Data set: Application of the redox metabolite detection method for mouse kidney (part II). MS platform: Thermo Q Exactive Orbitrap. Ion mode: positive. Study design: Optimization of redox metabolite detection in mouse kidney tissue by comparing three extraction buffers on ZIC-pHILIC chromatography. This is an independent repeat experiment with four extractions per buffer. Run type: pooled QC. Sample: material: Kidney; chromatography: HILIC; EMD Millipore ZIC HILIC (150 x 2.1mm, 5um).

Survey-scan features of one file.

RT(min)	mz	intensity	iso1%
7.57	243.134	6.4e4	-
7.59	334.186	4.1e5	26
7.59	213.123	2.2e5	-
7.59	258.133	9.1e4	-
7.59	379.121	7.4e4	-
7.62	269.149	8.4e5	14
7.62	214.118	5.4e5	-
7.62	218.113	4.8e5	-
7.62	302.160	3.1e5	-
7.62	402.169	2.2e5	-
7.62	256.093	1.7e5	-
7.62	557.102	1.2e5	-
7.62	241.117	1.1e5	-
7.62	275.196	1.0e5	-
7.62	267.137	7.5e4	-
7.62	174.149	6.8e4	-
7.64	190.107	6.7e5	-
7.64	291.118	3.7e5	14
7.64	260.160	3.5e5	-
7.64	156.029	2.1e5	-
7.64	240.096	1.7e5	-
7.64	120.056	9.9e4	-
7.64	262.122	9.4e4	-
7.64	329.061	7.9e4	-
7.64	424.151	7.4e4	-
7.64	366.176	6.8e4	-
7.67	189.087	3.2e5	-
7.67	331.161	1.9e5	-
7.67	243.145	1.5e5	-
7.67	274.103	1.1e5	-
7.67	126.055	6.4e4	-
7.69	314.182	6.1e5	13
7.69	421.085	5.1e5	-
7.69	420.197	3.0e5	27
7.69	260.053	1.2e5	-
7.69	412.182	1.1e5	-
7.69	139.018	7.3e4	-
7.69	318.154	7.3e4	-
7.69	226.097	6.8e4	-
7.69	633.015	6.6e4	-
7.72	276.144	3.5e5	19
7.72	406.182	1.4e5	-
7.72	115.964	9.5e4	-
7.74	224.059	3.4e5	-
7.74	231.170	2.7e5	-
7.74	230.102	2.2e5	-
7.74	258.144	1.3e5	-
7.74	422.028	1.1e5	-
7.74	345.165	9.5e4	-
7.74	178.131	8.2e4	-
7.74	142.050	7.5e4	-
7.77	144.065	5.9e5	-
7.77	119.085	5.5e5	-
7.77	209.003	5.1e5	-
7.77	138.055	2.9e5	-
7.77	242.066	2.7e5	-
7.77	288.144	2.2e5	-
7.77	246.108	2.1e5	-
7.77	235.128	1.7e5	-
7.77	327.068	1.5e5	-
7.77	334.160	1.4e5	-
7.77	82.014	8.1e4	-
7.77	227.029	7.8e4	-
7.77	127.075	7.2e4	-
7.79	419.990	5.1e5	-
7.79	122.081	5.0e5	-
7.79	242.114	3.6e5	-
7.79	190.143	3.0e5	-
7.79	172.116	1.8e5	-
7.79	238.092	1.6e5	-
7.79	343.197	1.3e5	-
7.79	86.060	1.1e5	-
7.79	435.964	9.8e4	-
7.82	132.102	6.0e5	-
7.82	249.108	4.7e5	-
7.82	252.053	3.3e5	-
7.82	773.027	2.1e5	-
7.82	300.155	1.2e5	-
7.82	224.977	1.0e5	-
7.84	220.081	7.2e5	-
7.84	237.108	4.8e5	-
7.84	393.095	2.8e5	-
7.84	260.149	2.4e5	-
7.84	115.123	2.0e5	-
7.87	260.074	5.7e5	-
7.87	100.112	4.1e5	-
7.87	85.028	3.2e5	-
7.87	262.128	2.3e5	-
7.89	248.124	8.4e5	-
7.89	173.092	5.4e5	-
7.89	400.004	2.9e5	-
7.89	261.054	2.7e5	-
7.89	530.997	2.4e5	-
7.89	358.015	1.7e5	-
7.89	378.032	1.6e5	-
7.91	203.066	8.0e5	-
7.94	136.062	5.1e5	-
7.96	89.035	8.1e5	-
7.96	413.983	6.3e5	-
7.96	694.024	5.0e5	-
